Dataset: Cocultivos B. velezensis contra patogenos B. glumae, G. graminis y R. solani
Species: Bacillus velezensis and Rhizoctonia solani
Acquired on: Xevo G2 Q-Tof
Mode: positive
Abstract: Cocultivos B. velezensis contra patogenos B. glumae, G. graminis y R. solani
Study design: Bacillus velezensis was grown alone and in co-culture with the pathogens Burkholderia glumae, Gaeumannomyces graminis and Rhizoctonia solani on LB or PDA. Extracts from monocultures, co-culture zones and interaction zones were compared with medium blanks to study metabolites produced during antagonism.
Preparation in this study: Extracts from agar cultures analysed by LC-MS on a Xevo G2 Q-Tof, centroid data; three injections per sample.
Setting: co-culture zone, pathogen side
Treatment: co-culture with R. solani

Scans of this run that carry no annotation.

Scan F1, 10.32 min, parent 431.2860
x: [91.0566,120.9803,287.1677,288.1711,289.1638,326.9680,431.2848]
ab: [1,1,35,4,1,1,100]

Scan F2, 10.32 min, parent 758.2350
x: [73.0499,147.0693,148.0705,149.0489,184.0783,207.0390,209.0184,221.0891,222.0930,223.0689,225.0451,265.0275,267.0074,268.9822,281.0551,282.0588,283.0533,299.0689,300.0689,324.9930,326.9711,341.0236,342.0275,343.0190,355.0769,415.0414]
ab: [6,24,4,14,3,12,4,23,3,3,7,3,10,5,100,12,10,4,3,9,21,38,10,4,11,9]

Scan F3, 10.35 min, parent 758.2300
x: [73.0515,147.0692,148.0684,149.0479,207.0370,209.0185,221.0897,222.0907,225.0489,265.0257,267.0062,268.9777,281.0569,282.0577,283.0500,299.0683,324.9896,326.9729,327.9777,341.0246,342.0225,343.0192,355.0812,415.0455]
ab: [5,30,3,18,15,3,30,6,8,5,11,5,100,18,9,5,4,21,4,37,5,4,7,9]

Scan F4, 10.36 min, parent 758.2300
x: [73.0498,147.0676,148.0692,149.0492,184.0785,207.0360,221.0885,222.0909,225.0449,265.0219,267.0067,268.9870,281.0566,282.0593,283.0560,299.0611,324.9947,326.9716,341.0242,342.0237,343.0187,355.0749,415.0441]
ab: [5,32,6,17,4,14,28,7,6,6,8,5,100,24,8,4,9,21,39,10,4,8,8]

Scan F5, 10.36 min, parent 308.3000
x: [69.0673,72.0485,77.0408,79.0581,81.0740,91.0600,95.0815,95.0906,100.0797,105.0686,107.0890,109.1054,114.0868,114.0969,115.0987,121.0684,121.1061,154.1287,177.0317,184.1806,207.8887,209.8771,225.9019,227.8895,252.9812,266.2895,270.2868]
ab: [6,100,4,10,4,6,7,8,4,3,7,8,8,13,3,4,3,4,7,3,6,29,3,6,3,4,3]

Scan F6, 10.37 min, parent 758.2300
x: [73.0481,147.0695,149.0482,184.0780,207.0365,221.0873,222.0888,225.0508,265.0282,267.0060,268.9819,281.0563,282.0587,283.0554,299.0636,324.9937,326.9718,327.9745,328.9737,341.0251,342.0251,343.0200,355.0700,356.0769,415.0441,416.0483,417.0406]
ab: [6,35,24,6,17,39,5,4,5,10,5,100,21,8,6,5,19,4,4,42,10,4,5,5,6,4,5]

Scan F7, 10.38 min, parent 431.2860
x: [120.9856,121.0284,137.0878,144.0251,149.0279,149.0773,156.0225,176.1086,229.1225,238.0887,243.0542,252.0679,258.0324,266.0853,267.0913,274.0670,286.0316,287.0316,287.1672,288.1701,300.0463,301.0587,302.0659,326.9744,330.0959,341.2374,392.0889,431.2825]
ab: [2,1,1,2,16,1,1,1,3,2,2,2,2,4,2,3,1,1,36,4,5,2,3,2,1,2,1,100]

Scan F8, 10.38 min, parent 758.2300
x: [73.0487,147.0703,149.0490,207.0361,221.0889,222.0932,225.0485,265.0212,267.0038,281.0562,282.0563,283.0579,299.0675,324.9893,326.9716,328.9697,341.0237,342.0259,355.0777,400.9913,415.0445,416.0390]
ab: [6,26,17,10,20,7,4,6,10,100,12,5,5,4,17,4,36,10,8,3,6,4]

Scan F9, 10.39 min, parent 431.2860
x: [79.0544,120.9774,138.9926,149.0282,150.0321,167.0533,171.0443,172.0569,182.0854,198.0316,238.0919,249.0888,252.0681,266.0861,267.0961,273.0143,274.0697,275.0754,286.0290,287.1669,288.1761,300.0446,301.0586,302.0602,303.0687,304.0642,330.0929,431.2840]
ab: [3,2,4,35,3,2,2,2,2,2,2,3,6,5,2,2,6,2,9,25,4,3,4,9,2,2,3,100]

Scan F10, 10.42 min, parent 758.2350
x: [73.0505,147.0688,148.0683,149.0502,184.0772,207.0377,208.0379,209.0172,221.0894,222.0887,265.0251,267.0042,281.0562,282.0560,283.0511,324.9936,326.9695,327.9773,328.9706,341.0241,342.0261,343.0239,355.0774,415.0425]
ab: [5,27,4,20,6,15,4,6,29,3,5,13,100,21,9,5,21,3,4,47,9,3,12,8]

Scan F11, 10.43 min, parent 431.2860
x: [93.0358,121.0329,138.9903,149.0268,153.0320,171.0535,172.0712,198.0368,200.0882,242.0451,248.0808,249.0833,252.0688,253.0730,258.0339,266.0892,274.0331,274.0683,275.0756,286.0326,287.1616,300.0505,302.0543,302.0723,303.0514,304.0573,326.9747,431.2833]
ab: [4,9,7,100,3,6,3,10,4,10,3,5,11,4,4,23,5,7,3,21,25,7,19,7,6,9,4,27]

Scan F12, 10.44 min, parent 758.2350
x: [73.0485,147.0702,148.0692,149.0490,184.0785,207.0368,209.0120,221.0885,222.0896,267.0052,268.9830,281.0568,282.0579,283.0539,299.0645,324.9863,326.9715,327.9685,341.0246,342.0245,343.0210,355.0782,400.9981,415.0450]
ab: [7,24,4,12,6,12,3,25,4,10,5,100,16,8,5,3,20,8,38,10,5,10,3,9]

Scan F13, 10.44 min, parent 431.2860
x: [65.0420,79.0560,91.0595,109.0990,129.0785,137.0984,138.9924,149.0259,154.9864,166.0640,172.0512,236.2157,238.0878,252.0701,266.0854,267.0970,274.0719,284.0603,286.0311,287.1663,288.0356,300.0454,301.0505,302.0388,302.0598,303.0664,304.0464,431.2838]
ab: [5,4,4,7,5,7,12,100,5,4,4,3,8,12,17,16,5,4,19,37,4,8,6,5,16,4,4,49]

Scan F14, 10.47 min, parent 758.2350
x: [73.0494,147.0696,149.0500,184.0788,207.0369,221.0884,225.0517,265.0241,267.0053,281.0566,282.0583,283.0533,299.0666,324.9953,326.9722,327.9715,341.0224,342.0244,343.0239,355.0774,415.0465]
ab: [6,30,15,5,11,24,3,6,12,100,19,5,6,3,18,4,39,10,5,6,10]

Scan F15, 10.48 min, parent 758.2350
x: [73.0490,147.0697,148.0694,149.0497,184.0770,207.0384,208.0381,221.0903,222.0865,225.0496,265.0235,267.0056,281.0575,282.0578,283.0543,326.9734,341.0246,342.0256,343.0277,355.0766,359.0352,415.0446]
ab: [4,31,4,21,5,16,4,26,3,5,5,18,100,18,8,23,47,11,5,7,3,10]

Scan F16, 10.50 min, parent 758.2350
x: [73.0494,147.0680,148.0725,149.0498,184.0727,207.0378,208.0343,221.0891,222.0874,225.0475,265.0246,267.0023,268.0060,281.0568,282.0577,283.0562,299.0630,324.9925,326.9727,327.9709,341.0238,342.0223,343.0258,355.0750,415.0449]
ab: [7,36,4,27,4,12,3,30,3,4,4,11,4,100,21,6,5,6,20,5,45,9,6,6,7]

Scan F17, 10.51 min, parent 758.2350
x: [73.0494,147.0695,148.0701,149.0491,207.0385,209.0131,221.0892,267.0053,268.9832,281.0570,282.0575,283.0582,299.0657,324.9952,326.9727,327.9751,341.0239,342.0202,343.0191,355.0810,415.0444]
ab: [9,26,6,14,15,3,24,10,5,100,21,8,4,6,21,5,48,11,7,6,7]

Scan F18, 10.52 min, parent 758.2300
x: [73.0489,147.0690,148.0695,149.0492,184.0798,207.0370,221.0907,222.0896,225.0452,265.0223,267.0037,268.0042,281.0564,282.0573,283.0556,299.0712,324.9935,326.9709,327.9741,328.9720,341.0250,342.0276,343.0227,355.0746,359.0289,415.0478]
ab: [10,37,4,19,5,17,26,7,3,4,11,4,100,22,5,6,5,28,6,3,59,10,6,9,4,8]

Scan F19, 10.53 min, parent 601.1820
x: [73.0697,85.1112,89.0632,101.0623,105.0295,117.0562,119.0907,131.0898,145.0521,148.1273,151.0451,167.0381,169.0499,193.0305,201.1162,202.1249,202.2380,213.0496,223.9355,242.0735,242.1078,269.1090,313.0968,314.0912,356.8116,410.2346,414.1566,512.3455]
ab: [9,17,8,16,7,6,10,5,68,6,16,13,10,13,100,6,5,10,8,7,6,27,28,7,5,10,9,5]

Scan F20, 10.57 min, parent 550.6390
x: [93.0737,105.0747,257.2495,296.3399,298.3517,299.3587,550.6371]
ab: [1,1,1,1,16,2,100]

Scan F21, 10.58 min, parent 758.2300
x: [73.0500,147.0690,148.0731,149.0486,150.0513,207.0389,208.0421,209.0157,221.0900,222.0874,265.0221,267.0048,268.0012,281.0574,282.0585,283.0532,299.0678,326.9698,341.0246,342.0254,343.0227,355.0748,415.0400]
ab: [6,31,4,19,4,10,3,4,26,5,3,11,4,100,15,6,5,22,43,8,6,7,7]

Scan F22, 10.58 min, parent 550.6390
x: [296.3378,298.3513,299.3559,309.7042,328.9091,550.6362]
ab: [1,16,3,1,1,100]

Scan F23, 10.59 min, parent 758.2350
x: [73.0493,147.0696,148.0715,149.0492,184.0763,207.0376,221.0898,222.0917,225.0461,265.0299,267.0032,268.9885,281.0568,282.0577,283.0553,299.0673,324.9905,326.9729,327.9744,341.0228,342.0261,343.0246,355.0794,415.0432]
ab: [5,33,4,19,4,13,31,4,4,4,8,4,100,17,10,3,8,22,5,51,10,5,6,5]

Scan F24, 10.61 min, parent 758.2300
x: [73.0494,147.0689,148.0693,149.0491,184.0762,207.0370,209.0192,221.0905,265.0237,267.0037,268.9854,281.0563,282.0557,283.0519,299.0674,324.9941,326.9714,327.9750,341.0233,342.0248,343.0253,355.0784,415.0422,416.0480]
ab: [7,29,3,18,4,13,4,24,6,11,3,100,19,8,4,4,19,5,48,12,6,4,7,4]

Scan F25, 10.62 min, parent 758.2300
x: [73.0487,147.0698,148.0717,149.0497,150.0467,207.0382,221.0891,222.0921,265.0280,267.0077,281.0570,282.0570,283.0533,299.0657,324.9915,326.9719,327.9720,341.0235,342.0255,355.0745,356.0788,415.0456,416.0376]
ab: [9,30,3,22,5,15,29,4,5,11,100,15,10,4,5,24,5,47,11,7,3,9,4]

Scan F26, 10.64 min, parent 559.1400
x: [105.0789,117.0735,120.0793,123.1162,139.1171,144.0441,154.1285,204.8029,209.0341,215.9724,238.0408,259.1661,282.1165,321.1145,339.2583,355.1198,399.2508,403.2535,457.2967,458.7532,464.3347,487.2478,489.3538,517.2614,532.3904,533.0865,542.1497,559.1417]
ab: [3,2,5,2,3,3,2,2,2,4,2,5,2,3,2,4,2,6,3,2,2,2,2,3,2,3,2,100]

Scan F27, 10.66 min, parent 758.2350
x: [73.0497,147.0691,148.0708,149.0490,207.0371,209.0137,221.0891,222.0871,225.0463,265.0247,267.0045,268.9846,281.0565,282.0571,283.0570,299.0675,324.9930,326.9711,327.9723,341.0232,342.0242,355.0736,356.0786,415.0415,416.0402]
ab: [5,34,4,26,12,5,32,4,6,3,11,3,100,17,10,5,8,22,5,58,11,10,3,8,4]

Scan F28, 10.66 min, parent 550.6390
x: [207.0370,223.0730,267.0041,281.0567,296.3417,298.3525,299.3564,550.6371]
ab: [1,1,2,2,1,16,3,100]

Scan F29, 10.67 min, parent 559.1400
x: [75.0538,95.0885,97.0651,106.9968,112.9658,172.1223,176.0852,209.0407,236.2441,260.1517,266.1650,268.9664,273.1397,282.0670,293.1114,301.1049,303.0958,308.2744,309.2043,341.2295,355.2975,374.1788,420.4482,450.7749,486.0588,517.3611,538.0322,559.1426]
ab: [1,1,1,2,1,1,1,1,1,1,1,1,1,1,1,1,1,1,2,1,1,1,1,1,1,1,1,100]

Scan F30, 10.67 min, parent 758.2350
x: [73.0497,147.0690,149.0487,150.0479,184.0772,207.0384,209.0175,221.0895,222.0923,225.0490,265.0262,267.0060,268.9902,281.0565,282.0574,283.0530,299.0701,324.9937,326.9714,327.9710,328.9712,341.0253,342.0238,343.0228,355.0750,415.0466,429.0958]
ab: [9,30,24,3,4,13,5,32,4,4,4,10,4,100,17,8,3,4,23,6,3,51,12,6,9,10,4]

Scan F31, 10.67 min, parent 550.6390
x: [111.0413,207.0328,265.0231,267.0058,281.0513,296.3337,298.3522,299.3518,299.3694,355.0799,550.6368]
ab: [1,1,1,1,2,1,17,2,1,1,100]

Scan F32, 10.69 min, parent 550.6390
x: [207.0384,223.0674,267.0040,281.0578,296.3362,298.3519,299.3521,550.6375]
ab: [1,1,1,1,1,14,3,100]

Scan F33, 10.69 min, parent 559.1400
x: [77.0394,92.0526,106.0742,107.0899,119.0542,149.1028,185.0261,189.0875,191.0895,201.1152,209.0426,221.1617,237.1076,259.0319,283.0454,302.2896,307.1502,331.1789,343.1006,360.3429,373.1989,386.1887,408.3956,438.1747,477.3289,488.1152,515.2480,559.1396]
ab: [1,1,1,1,1,1,1,1,1,1,1,1,1,1,2,2,5,1,1,2,4,1,2,1,1,1,3,100]

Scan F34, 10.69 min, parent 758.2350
x: [73.0500,147.0701,148.0693,149.0490,207.0370,208.0397,221.0878,222.0895,223.0817,225.0488,265.0244,267.0038,268.9912,281.0568,282.0588,283.0551,299.0672,324.9932,326.9718,327.9733,341.0237,342.0240,355.0737,400.9927,415.0473]
ab: [9,29,3,17,12,3,28,4,4,4,5,10,4,100,19,5,6,6,21,4,47,10,7,3,6]

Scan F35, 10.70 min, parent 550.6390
x: [223.0744,296.3353,298.3524,299.3561,550.6375]
ab: [1,1,13,2,100]

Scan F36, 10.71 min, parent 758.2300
x: [73.0492,147.0691,149.0487,207.0370,221.0896,222.0885,265.0262,267.0066,281.0565,282.0569,283.0545,324.9919,326.9728,327.9745,341.0242,342.0251,343.0207,355.0741,415.0456]
ab: [6,34,21,14,26,3,4,9,100,22,7,5,17,5,40,6,5,6,7]

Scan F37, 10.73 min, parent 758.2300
x: [73.0504,147.0696,148.0686,149.0484,207.0359,209.0162,221.0889,222.0902,225.0494,265.0270,267.0063,281.0576,282.0581,283.0547,324.9974,326.9746,327.9738,341.0244,342.0268,343.0254,355.0761,359.0330,415.0421]
ab: [7,30,4,18,13,3,25,4,5,3,11,100,14,7,4,23,3,46,10,3,6,3,6]

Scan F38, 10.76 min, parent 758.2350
x: [73.0494,147.0692,149.0487,207.0347,209.0164,221.0900,222.0915,225.0482,265.0222,267.0053,268.9864,281.0569,282.0564,283.0554,299.0628,324.9903,326.9710,327.9677,328.9668,341.0235,342.0244,355.0753,400.9910,415.0412]
ab: [5,29,18,15,4,23,4,4,3,11,4,100,13,5,4,6,22,3,4,37,9,7,3,7]

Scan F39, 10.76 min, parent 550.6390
x: [296.3354,298.3514,299.3518,402.0513,550.6360]
ab: [1,17,3,1,100]

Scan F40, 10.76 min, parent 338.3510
x: [55.0586,65.0375,67.0517,67.0590,69.0718,77.0392,79.0563,81.0747,83.0879,86.0651,91.0561,93.0730,95.0875,97.0689,97.0915,97.1040,100.0737,105.0747,107.0873,108.0951,109.1046,111.0826,114.0914,121.1068,124.1171,135.1205,149.1378,296.3369]
ab: [16,11,9,10,26,10,31,19,45,8,44,43,100,42,17,29,8,10,44,17,27,15,15,51,9,12,23,12]

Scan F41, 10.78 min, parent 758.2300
x: [73.0505,147.0692,149.0483,207.0367,221.0884,222.0876,225.0470,265.0215,267.0067,268.0026,281.0570,282.0586,283.0558,299.0684,324.9962,326.9724,328.9741,341.0250,342.0219,343.0224,355.0789,359.0330,415.0412]
ab: [6,31,16,17,23,4,4,5,10,4,100,20,6,5,4,21,4,43,8,7,9,5,9]

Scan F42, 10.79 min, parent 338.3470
x: [69.0724,71.0869,79.0581,81.0727,82.0686,83.0892,85.1049,86.0617,88.0809,91.0559,93.0735,95.0901,97.0687,97.1060,100.0811,107.0876,108.0945,109.1037,111.0717,111.0857,114.0956,121.1031,128.1103,135.1209,139.1044,149.1373,278.8980,296.3352]
ab: [27,22,51,27,7,100,8,12,8,13,78,70,38,47,17,56,7,34,7,16,18,18,14,27,14,10,8,8]

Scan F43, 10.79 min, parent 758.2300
x: [73.0503,147.0693,148.0712,149.0496,207.0385,209.0182,221.0894,222.0914,265.0249,267.0059,281.0572,282.0557,283.0527,299.0663,324.9960,326.9734,327.9750,341.0244,342.0244,343.0211,355.0778,415.0439]
ab: [7,31,5,22,12,4,26,4,4,10,100,20,8,5,5,21,5,52,11,4,8,8]

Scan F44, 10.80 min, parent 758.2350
x: [73.0506,147.0691,148.0708,149.0497,150.0512,184.0788,207.0372,209.0192,221.0884,222.0901,225.0466,265.0254,267.0013,268.9862,281.0575,282.0575,283.0541,299.0687,324.9913,326.9715,327.9752,341.0244,342.0256,343.0211,355.0783,400.9949,415.0476,416.0459]
ab: [6,31,5,28,3,9,22,3,28,6,4,6,13,7,100,23,6,5,5,19,5,45,15,7,9,5,9,4]

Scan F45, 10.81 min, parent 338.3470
x: [55.0585,67.0569,69.0744,77.0417,79.0577,81.0724,83.0517,83.0890,85.1042,86.0640,86.0991,91.0567,93.0731,95.0898,96.0921,97.0679,97.1036,100.0796,107.0900,109.1050,111.0843,114.0948,121.1052,122.1045,135.1201,139.1135,149.1377,198.2181]
ab: [10,17,55,42,39,43,18,76,14,10,12,20,73,100,8,32,61,36,38,25,18,30,45,8,36,10,8,11]

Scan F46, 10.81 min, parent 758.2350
x: [73.0506,147.0700,148.0663,149.0493,184.0776,207.0365,209.0162,221.0898,222.0902,225.0447,265.0232,267.0047,268.9895,281.0562,282.0582,283.0522,299.0657,324.9930,326.9759,328.9694,341.0230,342.0269,343.0249,355.0720,359.0312,400.9958,415.0502,416.0433]
ab: [4,34,7,21,12,15,5,23,5,3,6,12,5,100,18,8,6,5,26,3,52,8,5,9,4,4,11,3]

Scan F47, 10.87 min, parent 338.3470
x: [55.0575,67.0588,69.0738,71.0897,72.0863,79.0572,81.0752,83.0529,83.0892,86.0640,91.0574,93.0735,94.0778,95.0879,97.0675,97.1055,100.0814,105.0728,107.0883,109.1050,111.0849,111.1193,114.0934,121.1071,123.1186,125.0978,135.1199,149.1405]
ab: [11,20,47,18,10,45,45,14,72,13,24,92,10,100,37,69,33,10,38,34,28,22,12,32,10,18,27,35]

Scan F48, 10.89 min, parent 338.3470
x: [67.0574,69.0724,77.0424,79.0562,80.0615,81.0733,83.0538,83.0881,86.0632,91.0573,93.0739,95.0886,97.0681,97.1039,100.0830,100.1159,101.0774,107.0882,109.1060,111.0837,111.1217,114.0959,119.0828,121.1042,128.1132,135.1205,149.1337,297.3307]
ab: [13,62,23,42,11,82,18,100,24,28,87,76,36,77,17,10,10,52,30,44,17,24,10,53,14,45,17,10]

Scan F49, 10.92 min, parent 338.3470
x: [55.0548,67.0576,69.0724,72.0825,77.0421,79.0574,81.0731,83.0528,83.0891,85.1043,86.0643,91.0589,93.0734,95.0894,97.0679,97.1044,98.1055,100.0782,107.0880,109.1043,111.0847,111.1210,114.0946,121.1049,125.0986,135.1199,149.1372,320.3268]
ab: [8,20,27,7,25,30,41,7,100,13,22,29,72,71,30,84,11,25,51,35,38,35,22,37,14,16,24,9]

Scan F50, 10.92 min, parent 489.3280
x: [287.1690,288.1700,303.1631,345.2103,346.2130,489.3271]
ab: [10,2,1,41,5,100]

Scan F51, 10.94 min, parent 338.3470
x: [67.0573,69.0727,71.0889,72.0828,77.0409,79.0562,81.0722,82.0745,83.0529,83.0890,85.1044,86.0993,91.0583,93.0734,95.0885,97.0673,97.1040,100.0770,100.1138,107.0881,109.1044,111.0842,111.1241,121.1049,125.0981,135.1199,149.1352,217.1982]
ab: [17,59,14,11,17,50,33,8,9,79,7,13,18,74,100,29,69,24,9,44,23,26,10,32,7,30,13,10]
